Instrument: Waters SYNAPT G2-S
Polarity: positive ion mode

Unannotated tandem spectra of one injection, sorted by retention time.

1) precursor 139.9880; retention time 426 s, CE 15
<mass>128.061 125.223 125.010 115.056 109.405</mass>
<height>100 40 36 36 36</height>

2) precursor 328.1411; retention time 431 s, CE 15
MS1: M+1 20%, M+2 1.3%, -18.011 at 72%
<mass>318.116 268.129 249.802 247.112 238.114 236.167 232.101 208.101 186.139 179.143 173.132 171.085 149.131 147.116</mass>
<height>39 48 44 61 100 45 54 70 38 56 74 69 39 38</height>

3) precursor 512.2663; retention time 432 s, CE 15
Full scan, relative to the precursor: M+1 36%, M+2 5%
<mass>471.290 470.290 470.282 408.276 339.241 339.211 338.244 338.234 337.271 337.234 321.258 302.138 211.150 159.117</mass>
<height>10 3 6 4 3 3 3 11 4 100 4 2 3 3</height>

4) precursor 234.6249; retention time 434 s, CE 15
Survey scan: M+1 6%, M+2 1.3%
<mass>195.936 194.908 193.081 191.142 180.129 179.083 179.074 177.129 174.105 165.070 159.120 135.080 115.054 105.069</mass>
<height>45 32 36 27 30 37 31 42 41 33 33 27 100 38</height>

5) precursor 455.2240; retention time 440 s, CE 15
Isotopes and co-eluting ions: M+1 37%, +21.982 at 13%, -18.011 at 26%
<mass>455.225 413.269 393.168 357.121 281.208 261.154 257.116 241.118 207.105 184.152 179.034 167.072 149.024 126.970</mass>
<height>53 100 53 43 46 43 43 43 43 72 82 63 78 56</height>

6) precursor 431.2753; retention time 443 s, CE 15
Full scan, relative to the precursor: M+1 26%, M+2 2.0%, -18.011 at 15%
<mass>385.990 379.137 361.277 302.208 301.146 255.852 253.191 249.045 236.973 173.096 159.118 135.984 121.064 120.091</mass>
<height>43 56 44 79 100 57 38 48 75 39 38 41 67 66</height>

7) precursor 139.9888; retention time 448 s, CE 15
<mass>127.056 100.958</mass>
<height>100 88</height>

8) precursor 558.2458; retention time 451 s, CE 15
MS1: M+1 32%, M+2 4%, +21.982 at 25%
<mass>558.250 534.755 524.043 461.284 460.287 460.277 439.310 439.299 438.296 400.224 389.193 383.302 267.235 142.939</mass>
<height>4 2 2 5 7 19 5 17 100 2 2 2 2 24</height>

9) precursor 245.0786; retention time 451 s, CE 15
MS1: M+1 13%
<mass>218.165 212.043 209.016 203.029 199.073 191.083 182.108 175.098 162.098 150.089 147.065 134.058 121.103 119.018</mass>
<height>100 68 44 28 38 30 30 30 40 50 44 52 32 86</height>

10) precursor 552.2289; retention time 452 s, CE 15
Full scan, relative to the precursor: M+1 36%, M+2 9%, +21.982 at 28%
<mass>509.246 489.277 458.146 455.265 454.263 410.271 395.222 385.668 378.220 377.270 377.225 375.254 255.143 210.206</mass>
<height>43 48 63 58 66 47 46 54 42 48 100 52 44 75</height>

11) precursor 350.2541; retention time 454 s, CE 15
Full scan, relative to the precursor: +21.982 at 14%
<mass>308.065 287.017 273.043 258.139 243.190 182.224 176.150 171.120 161.065 145.100 143.089 128.108 115.094 105.072</mass>
<height>41 47 31 53 52 45 41 32 37 88 76 39 52 100</height>

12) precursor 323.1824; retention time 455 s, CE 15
<mass>264.216 241.021 237.042 215.885 202.079 194.089 189.996 189.039 170.114 170.071 162.036 161.998 150.024 105.072</mass>
<height>78 63 56 54 51 100 71 54 51 71 59 85 95 56</height>

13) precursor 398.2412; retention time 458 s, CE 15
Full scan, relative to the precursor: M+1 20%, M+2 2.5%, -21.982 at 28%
<mass>398.241</mass>
<height>100</height>

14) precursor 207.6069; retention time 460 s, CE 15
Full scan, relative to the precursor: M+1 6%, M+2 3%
<mass>153.054 151.026 138.104 125.985 100.957</mass>
<height>100 33 51 65 53</height>

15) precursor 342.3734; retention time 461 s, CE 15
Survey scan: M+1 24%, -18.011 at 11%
<mass>342.373 336.695 309.030 301.860 240.888 226.180 221.916 196.225 177.162 173.107 171.117 153.088 153.046 141.035</mass>
<height>100 16 14 18 19 18 15 15 17 22 14 14 16 24</height>

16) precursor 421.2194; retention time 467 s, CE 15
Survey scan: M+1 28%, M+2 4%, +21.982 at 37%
<mass>404.817 401.984 379.227 367.153 338.830 326.029 299.824 293.171 289.030 257.134 168.986 154.833 140.057 138.023</mass>
<height>37 24 27 22 23 24 20 21 27 100 27 21 20 20</height>

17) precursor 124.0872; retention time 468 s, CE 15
<mass>109.688 109.635</mass>
<height>100 85</height>

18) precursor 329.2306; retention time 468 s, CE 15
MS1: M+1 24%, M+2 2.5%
<mass>329.232 314.303 289.180 268.072 241.077 232.966 219.191 209.107 188.967 171.095 160.054 158.930 112.084</mass>
<height>41 38 51 57 70 100 41 51 41 59 62 49 57</height>

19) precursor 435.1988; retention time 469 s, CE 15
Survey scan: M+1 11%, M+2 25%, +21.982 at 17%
<mass>432.665 301.810 296.949 295.860 288.777 287.058 270.130 259.169 244.763 242.750 179.984 156.111 151.810 107.969</mass>
<height>45 42 54 43 41 54 40 65 57 100 48 40 54 49</height>

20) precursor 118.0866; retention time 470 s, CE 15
<mass>106.659 103.053</mass>
<height>100 64</height>

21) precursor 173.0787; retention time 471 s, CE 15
<mass>173.081 148.111 128.063</mass>
<height>100 97 52</height>

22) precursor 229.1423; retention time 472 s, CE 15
<mass>207.068 204.081 202.837 200.151 161.098 160.112 144.082 131.051 118.919</mass>
<height>46 59 41 53 71 56 59 63 100</height>

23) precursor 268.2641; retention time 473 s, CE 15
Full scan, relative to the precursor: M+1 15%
<mass>268.263 255.217 246.874 216.006 196.114 171.107 168.091 156.890 155.088 150.915 148.090 144.094 136.090 123.890</mass>
<height>100 2 4 3 2 3 2 2 2 2 5 3 3 2</height>

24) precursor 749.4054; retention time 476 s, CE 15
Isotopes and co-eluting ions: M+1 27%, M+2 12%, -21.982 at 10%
<mass>730.728 725.412 656.910 563.725 556.706 542.981 493.798 451.036 435.668 360.847 343.221 332.820 303.061 245.164</mass>
<height>56 96 67 46 53 40 61 42 100 46 46 60 40 42</height>

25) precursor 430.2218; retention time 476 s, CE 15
<mass>362.829 338.846 337.040 333.153 311.186 282.796 272.943 251.026 243.136 148.897 133.101 119.083</mass>
<height>55 76 55 100 66 72 52 93 59 52 55 76</height>

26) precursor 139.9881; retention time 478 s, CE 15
<mass>114.363</mass>
<height>100</height>

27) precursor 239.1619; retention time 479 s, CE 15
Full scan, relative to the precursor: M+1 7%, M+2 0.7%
<mass>223.823 200.116 199.107 194.129 182.153 158.885 158.815 135.115</mass>
<height>100 80 90 93 90 90 53 50</height>

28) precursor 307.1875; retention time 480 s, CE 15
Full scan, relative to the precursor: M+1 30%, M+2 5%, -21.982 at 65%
<mass>275.086 262.120 224.130 220.927 198.079 182.013 156.888 145.026 143.053 139.007 129.059</mass>
<height>42 26 49 26 67 65 26 100 37 44 44</height>

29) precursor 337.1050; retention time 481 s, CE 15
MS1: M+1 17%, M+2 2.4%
<mass>337.103 331.000 324.996 316.708 274.257 267.189 264.079 250.797 247.038 209.898 182.196 159.050 133.827 132.943</mass>
<height>100 11 12 16 13 10 12 10 13 9 9 11 22 9</height>

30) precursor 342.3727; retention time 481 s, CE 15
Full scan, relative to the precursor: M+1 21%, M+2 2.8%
<mass>342.374 335.919 310.941 298.808 287.151 273.783 240.230 187.049 186.224 186.217 184.204 175.963 145.069 140.915</mass>
<height>100 38 13 14 19 20 29 26 13 27 33 10 21 11</height>

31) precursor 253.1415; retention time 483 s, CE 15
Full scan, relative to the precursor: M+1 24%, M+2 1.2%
<mass>236.079 197.105 196.918 168.057 154.934 134.098 119.073</mass>
<height>100 47 97 47 72 53 75</height>

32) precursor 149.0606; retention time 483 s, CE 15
<mass>134.057 122.096 122.072 119.069</mass>
<height>57 57 64 100</height>

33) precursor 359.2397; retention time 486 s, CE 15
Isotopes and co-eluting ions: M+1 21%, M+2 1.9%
<mass>359.240 345.849 325.372 325.365 324.362 306.977 293.080 255.721 239.074 210.968 192.091 186.223 184.208 117.863</mass>
<height>100 1 2 3 26 1 2 2 1 1 1 2 3 1</height>

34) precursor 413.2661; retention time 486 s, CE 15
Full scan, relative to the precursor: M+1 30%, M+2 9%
<mass>407.318 406.669 400.971 397.236 397.225 396.233 396.224 329.172 309.788 292.125 280.194 263.277 218.958 148.086</mass>
<height>13 10 7 8 13 32 100 18 11 8 8 6 6 6</height>

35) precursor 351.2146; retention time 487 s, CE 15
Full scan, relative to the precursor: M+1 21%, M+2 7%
<mass>335.151 318.773 306.704 295.110 284.242 256.845 255.133 251.121 246.989 237.150 211.095 103.076</mass>
<height>22 17 22 96 27 36 33 27 18 17 22 100</height>

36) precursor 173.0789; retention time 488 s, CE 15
<mass>145.079 142.470 134.073 103.057</mass>
<height>100 33 69 50</height>

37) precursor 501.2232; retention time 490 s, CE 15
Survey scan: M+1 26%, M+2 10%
<mass>496.926 495.537 467.176 419.907 419.223 393.772 390.850 380.169 379.158 377.410 374.861 284.769 208.881 142.936</mass>
<height>65 59 78 76 63 69 82 69 76 57 100 86 57 82</height>

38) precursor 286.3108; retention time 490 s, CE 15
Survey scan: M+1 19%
<mass>271.093 270.241 269.303 267.107 247.963 247.035 230.076 227.128 227.089 226.216 202.009 159.098 149.912</mass>
<height>100 50 33 76 61 39 61 59 33 61 35 41 49</height>

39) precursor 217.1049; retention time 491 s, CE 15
<mass>141.011 135.102 122.088</mass>
<height>60 100 72</height>

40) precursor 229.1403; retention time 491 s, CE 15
<mass>229.142 214.107 167.074 104.047 101.009</mass>
<height>82 100 88 48 70</height>

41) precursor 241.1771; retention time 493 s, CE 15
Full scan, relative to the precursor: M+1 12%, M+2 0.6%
<mass>239.113 233.860 225.130 225.090 220.750 197.042 192.984 173.022 171.806 161.909 156.091 135.874 118.151 109.078</mass>
<height>85 73 77 77 70 77 80 70 83 92 73 80 100 92</height>

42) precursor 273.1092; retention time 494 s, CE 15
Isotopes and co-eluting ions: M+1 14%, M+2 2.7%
<mass>214.142 180.082 177.145 173.059 167.072 155.908 149.047 134.095</mass>
<height>36 100 33 50 43 64 81 57</height>

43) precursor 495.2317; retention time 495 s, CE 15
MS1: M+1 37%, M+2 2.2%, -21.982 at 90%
<mass>495.230 479.325 457.900 382.827 362.229 325.201 289.762 286.228 244.883 220.910 206.885 164.922</mass>
<height>100 45 28 36 32 40 81 36 60 28 51 32</height>

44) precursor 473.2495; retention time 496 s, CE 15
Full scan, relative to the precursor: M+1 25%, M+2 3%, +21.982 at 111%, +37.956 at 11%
<mass>456.517 433.182 428.159 422.816 415.085 404.832 376.775 335.164 320.784 310.806 266.998 195.066 191.105 132.089</mass>
<height>38 82 64 54 51 59 41 44 51 67 41 51 100 56</height>

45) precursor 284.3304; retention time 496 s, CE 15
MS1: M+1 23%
<mass>284.332 241.231 215.150 203.102 187.881 165.025 136.057 135.048 130.854 106.066</mass>
<height>87 50 41 100 35 39 48 31 29 31</height>

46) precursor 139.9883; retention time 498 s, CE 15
<mass>137.663</mass>
<height>100</height>

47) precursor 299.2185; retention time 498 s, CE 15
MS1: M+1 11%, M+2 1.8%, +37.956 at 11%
<mass>299.219 200.120 166.136 155.080 151.057 105.978</mass>
<height>100 58 97 94 58 53</height>

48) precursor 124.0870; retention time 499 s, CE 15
<mass>124.088 123.091</mass>
<height>34 100</height>

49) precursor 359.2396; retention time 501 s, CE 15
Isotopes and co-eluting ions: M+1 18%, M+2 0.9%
<mass>359.238 348.129 341.000 336.910 336.833 310.700 232.952 226.957 217.268 163.197 149.895 137.096 120.087 119.086</mass>
<height>100 11 12 19 12 9 13 11 12 11 13 10 12 13</height>

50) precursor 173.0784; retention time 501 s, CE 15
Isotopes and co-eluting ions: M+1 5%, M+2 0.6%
<mass>171.037 160.079 144.080 140.048 132.060 132.054 131.084 126.852 116.061 107.085</mass>
<height>58 100 41 74 67 45 68 97 50 79</height>

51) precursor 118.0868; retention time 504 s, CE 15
<mass>102.281</mass>
<height>100</height>

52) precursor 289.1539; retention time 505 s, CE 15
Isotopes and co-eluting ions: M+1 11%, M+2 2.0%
<mass>283.081 240.165 235.035 234.048 220.233 208.984 205.049 178.800 171.103 166.857 164.068 147.925 137.961 117.052</mass>
<height>65 58 86 100 60 68 67 58 60 58 60 58 79 58</height>

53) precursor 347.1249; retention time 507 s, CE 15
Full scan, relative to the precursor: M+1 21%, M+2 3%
<mass>304.160 288.195 286.127 278.087 266.923 252.230 239.071 216.999 216.072 204.134 178.125 176.129 154.901 111.068</mass>
<height>98 100 50 73 52 80 40 58 60 50 49 58 52 50</height>

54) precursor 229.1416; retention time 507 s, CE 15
<mass>229.142 212.088 203.120 184.208 183.099 167.070 158.100 148.085 133.066 133.040 131.060 130.077 117.057</mass>
<height>26 37 100 44 25 40 72 42 89 25 25 46 56</height>

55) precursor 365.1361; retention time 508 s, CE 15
<mass>365.132 303.284 300.879 261.044 253.003 246.095 215.085 184.887 177.126 163.075 149.095</mass>
<height>100 39 33 28 22 68 39 23 51 48 22</height>

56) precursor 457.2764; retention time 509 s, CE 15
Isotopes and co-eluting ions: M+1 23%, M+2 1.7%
<mass>457.276 439.407 421.054 398.984 313.165 308.965 278.992 274.056 268.989 256.886 254.738 189.772 188.811 114.102</mass>
<height>100 1 1 1 1 1 1 1 1 1 1 1 1 1</height>

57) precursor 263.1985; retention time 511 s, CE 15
<mass>218.105 208.090 207.030 152.061 137.119 110.030 106.068</mass>
<height>48 100 46 54 57 43 56</height>

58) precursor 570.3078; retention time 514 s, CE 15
<mass>570.309 556.574 536.265 512.800 459.895 458.691 444.179 443.362 429.436 310.857 285.194 275.110 181.011 161.017</mass>
<height>100 9 11 9 9 13 9 9 8 8 9 10 10 14</height>

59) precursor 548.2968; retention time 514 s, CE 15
<mass>548.296 539.952 533.833 519.259 498.606 488.279 456.865 405.025 401.743 331.178 301.063 287.148 242.849 156.076</mass>
<height>100 5 4 5 4 7 7 6 9 4 4 5 4 4</height>

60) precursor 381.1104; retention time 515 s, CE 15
<mass>346.917 340.183 331.838 329.197 322.862 322.162 320.060 269.089 245.145 244.882 220.118 215.094 184.893 143.823</mass>
<height>67 91 64 64 70 82 58 85 64 58 88 100 52 61</height>
